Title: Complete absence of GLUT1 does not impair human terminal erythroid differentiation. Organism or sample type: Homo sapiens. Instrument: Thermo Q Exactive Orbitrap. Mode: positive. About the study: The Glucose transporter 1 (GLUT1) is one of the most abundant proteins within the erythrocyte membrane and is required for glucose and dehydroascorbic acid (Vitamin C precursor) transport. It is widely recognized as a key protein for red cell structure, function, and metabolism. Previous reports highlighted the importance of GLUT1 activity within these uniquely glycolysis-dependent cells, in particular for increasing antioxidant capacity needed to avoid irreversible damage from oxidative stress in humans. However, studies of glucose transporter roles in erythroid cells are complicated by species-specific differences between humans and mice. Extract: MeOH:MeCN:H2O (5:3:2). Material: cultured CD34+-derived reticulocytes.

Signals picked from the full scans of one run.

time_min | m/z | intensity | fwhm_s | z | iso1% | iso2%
3.11 | 656.225 | 7.6e4 | 3 | 1 | 52 | 38
3.11 | 355.069 | 5.4e4 | 3 | 1 | 30 | -
3.11 | 809.666 | 3.7e4 | 7 | 1 | 71 | -
3.11 | 784.575 | 3.3e4 | 7 | - | - | -
3.11 | 737.568 | 1.6e4 | 4 | - | - | -
3.11 | 463.378 | 1.5e4 | 4 | - | - | -
3.11 | 839.560 | 1.2e4 | 9 | - | - | -
3.11 | 622.443 | 1.2e4 | 20 | - | - | -
3.11 | 475.297 | 1.0e4 | 17 | - | - | -
3.11 | 689.532 | 7.4e3 | 7 | - | - | -
3.11 | 591.496 | 6.7e3 | 4 | - | - | -
3.11 | 617.387 | 6.5e3 | 6 | - | - | -
3.11 | 898.577 | 6.0e3 | 4 | - | - | -
3.11 | 639.495 | 6.0e3 | 4 | - | - | -
3.11 | 125.000 | 6.0e3 | 6 | - | - | -
3.11 | 823.637 | 5.9e3 | 5 | - | - | -
3.11 | 799.637 | 4.5e3 | 3 | - | - | -
3.11 | 225.196 | 4.5e3 | 7 | - | - | -
3.12 | 768.587 | 4.5e4 | 6 | 1 | 44 | -
3.12 | 820.546 | 1.4e4 | 6 | 1 | 48 | -
3.12 | 601.486 | 9.1e3 | 13 | - | - | -
3.12 | 758.564 | 6.7e3 | 3 | - | - | -
3.12 | 353.230 | 5.4e3 | 8 | - | - | -
3.13 | 140.068 | 1.1e5 | 8 | 1 | 6 | -
3.13 | 641.478 | 5.4e4 | 7 | 1 | 53 | 19
3.13 | 971.584 | 3.2e4 | 3 | 1 | 63 | -
3.13 | 665.568 | 3.1e4 | 6 | 1 | 55 | -
3.13 | 785.575 | 3.1e4 | 7 | - | - | -
3.13 | 833.585 | 2.9e4 | 6 | - | - | -
3.13 | 818.601 | 2.6e4 | 7 | - | - | -
3.13 | 802.534 | 2.3e4 | 7 | 1 | 52 | -
3.13 | 840.570 | 2.3e4 | 8 | - | - | -
3.13 | 670.610 | 1.4e4 | 6 | - | - | -
3.13 | 339.287 | 1.3e4 | 2 | - | - | -
3.13 | 881.756 | 1.3e4 | 8 | 1 | 59 | -
3.13 | 966.629 | 1.2e4 | 2 | - | - | -
3.13 | 792.587 | 1.0e4 | 4 | - | - | -
3.13 | 771.606 | 8.7e3 | 8 | - | - | -
3.13 | 766.571 | 8.5e3 | 5 | - | - | -
3.13 | 856.566 | 7.8e3 | 6 | - | - | -
3.13 | 614.547 | 7.4e3 | 5 | - | - | -
3.13 | 778.532 | 7.1e3 | 3 | - | - | -
3.13 | 859.584 | 7.0e3 | 7 | - | - | -
3.13 | 822.558 | 7.0e3 | 5 | - | - | -
3.13 | 115.574 | 6.8e3 | 6 | - | - | -
3.13 | 852.533 | 6.4e3 | 4 | - | - | -
3.13 | 752.519 | 6.1e3 | 5 | - | - | -
3.13 | 401.341 | 5.9e3 | 4 | - | - | -
3.13 | 786.500 | 5.8e3 | 6 | - | - | -
3.13 | 906.583 | 5.5e3 | 5 | - | - | -
3.13 | 745.591 | 4.7e3 | 5 | - | - | -
3.13 | 640.563 | 4.6e3 | 3 | - | - | -
3.13 | 441.333 | 8.9e4 | 4 | 1 | 30 | -
3.13 | 586.516 | 5.8e4 | 5 | 1 | 42 | -
3.13 | 812.543 | 4.7e4 | 7 | 1 | 54 | -
3.13 | 907.771 | 2.9e4 | 7 | 1 | 52 | -
3.13 | 838.557 | 2.6e4 | 7 | - | - | -
3.13 | 270.279 | 2.3e4 | 2 | - | - | -
3.13 | 796.546 | 2.1e4 | 7 | 1 | 50 | -
3.13 | 747.512 | 1.8e4 | 31 | - | - | -
3.13 | 419.351 | 1.7e4 | 3 | - | - | -
3.13 | 574.517 | 1.1e4 | 6 | 1 | 54 | -
3.13 | 830.552 | 9.6e3 | 9 | - | - | -
3.13 | 817.588 | 8.8e3 | 5 | - | - | -
3.13 | 796.580 | 8.4e3 | 7 | - | - | -
3.13 | 824.579 | 7.8e3 | 4 | - | - | -
3.13 | 602.488 | 7.3e3 | 6 | - | - | -
3.13 | 697.525 | 6.2e3 | 3 | - | - | -
3.13 | 399.308 | 6.0e3 | 16 | - | - | -
3.13 | 429.319 | 5.1e3 | 9 | - | - | -
3.13 | 777.522 | 4.8e3 | 3 | - | - | -
3.14 | 647.557 | 8.6e3 | 6 | - | - | -
3.14 | 855.739 | 6.2e3 | 6 | - | - | -
3.14 | 718.639 | 5.5e3 | 6 | - | - | -
3.15 | 556.173 | 9.2e3 | 22 | - | - | -
3.15 | 564.534 | 7.5e3 | 7 | - | - | -
3.15 | 761.488 | 6.2e3 | 11 | - | - | -
3.15 | 119.090 | 6.0e3 | 15 | - | - | -
3.15 | 905.579 | 5.6e3 | 4 | - | - | -
3.15 | 269.074 | 5.6e3 | 4 | - | - | -
3.15 | 223.180 | 5.4e3 | 4 | - | - | -
3.15 | 485.360 | 5.4e3 | 2 | - | - | -
3.15 | 814.688 | 5.1e3 | 4 | - | - | -
3.16 | 298.310 | 2.1e4 | 2 | - | - | -
3.16 | 193.159 | 4.4e3 | 5 | - | - | -
3.17 | 381.297 | 9.4e4 | 3 | 1 | 26 | -
3.17 | 202.180 | 6.0e3 | 5 | - | - | -
3.17 | 135.117 | 5.6e3 | 10 | - | - | -
3.17 | 171.185 | 5.4e3 | 7 | - | - | -
3.17 | 151.131 | 4.9e3 | 5 | - | - | -
3.17 | 157.079 | 4.8e3 | 5 | - | - | -
3.17 | 273.108 | 4.4e3 | 3 | - | - | -
3.18 | 256.263 | 4.4e4 | 3 | - | - | -
3.18 | 422.383 | 9.6e3 | 2 | - | - | -
3.18 | 257.168 | 7.6e3 | 79 | - | - | -
3.18 | 749.530 | 7.4e3 | 41 | - | - | -
3.18 | 128.107 | 6.3e3 | 13 | - | - | -
3.19 | 746.509 | 3.4e4 | 31 | - | - | -
3.19 | 385.346 | 1.0e4 | 2 | - | - | -
3.19 | 147.977 | 6.2e3 | 8 | - | - | -
